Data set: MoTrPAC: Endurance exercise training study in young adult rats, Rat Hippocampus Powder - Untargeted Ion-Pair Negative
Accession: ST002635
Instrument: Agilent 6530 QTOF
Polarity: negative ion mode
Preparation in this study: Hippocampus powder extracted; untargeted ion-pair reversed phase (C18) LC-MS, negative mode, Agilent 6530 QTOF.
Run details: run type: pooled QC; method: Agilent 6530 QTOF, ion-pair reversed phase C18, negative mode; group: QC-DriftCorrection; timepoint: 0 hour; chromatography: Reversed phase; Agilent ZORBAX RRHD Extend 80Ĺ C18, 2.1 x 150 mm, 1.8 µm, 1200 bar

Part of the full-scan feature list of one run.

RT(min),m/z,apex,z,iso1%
8.48,1074.659,1.5e3,-,-
8.48,463.994,1.4e3,-,-
8.50,1096.102,4.3e3,1,63
8.50,888.632,4.2e3,-,-
8.50,1059.157,3.8e3,-,-
8.50,1074.157,2.6e3,-,-
8.50,900.125,2.6e3,-,-
8.50,707.136,2.5e3,-,-
8.50,797.103,2.3e3,-,-
8.50,885.625,2.2e3,-,-
8.50,61.776,2.1e3,-,-
8.50,91.701,1.9e3,-,-
8.50,1063.670,1.9e3,-,-
8.50,96.970,1.8e3,-,-
8.50,62.385,1.8e3,-,-
8.50,91.795,1.7e3,-,-
8.50,666.101,1.6e3,-,-
8.50,63.616,1.6e3,-,-
8.50,67.033,1.4e3,-,-
8.50,54.500,1.3e3,-,-
8.50,430.063,1.2e3,-,-
8.50,1140.103,1.2e3,-,-
8.50,81.514,1.0e3,-,-
8.50,51.376,9.7e2,-,-
8.52,59.880,4.0e3,-,-
8.52,61.062,3.4e3,-,-
8.52,60.009,3.2e3,-,-
8.52,61.697,2.6e3,-,-
8.52,59.853,2.3e3,-,-
8.52,80.506,2.2e3,-,-
8.52,61.221,2.1e3,-,-
8.52,80.625,2.0e3,-,-
8.52,793.044,1.8e3,-,-
8.52,89.650,1.6e3,-,-
8.52,102.238,1.6e3,-,-
8.52,63.534,1.5e3,-,-
8.52,100.808,1.5e3,-,-
8.52,103.609,1.5e3,-,-
8.52,81.932,1.4e3,-,-
8.52,79.150,1.4e3,-,-
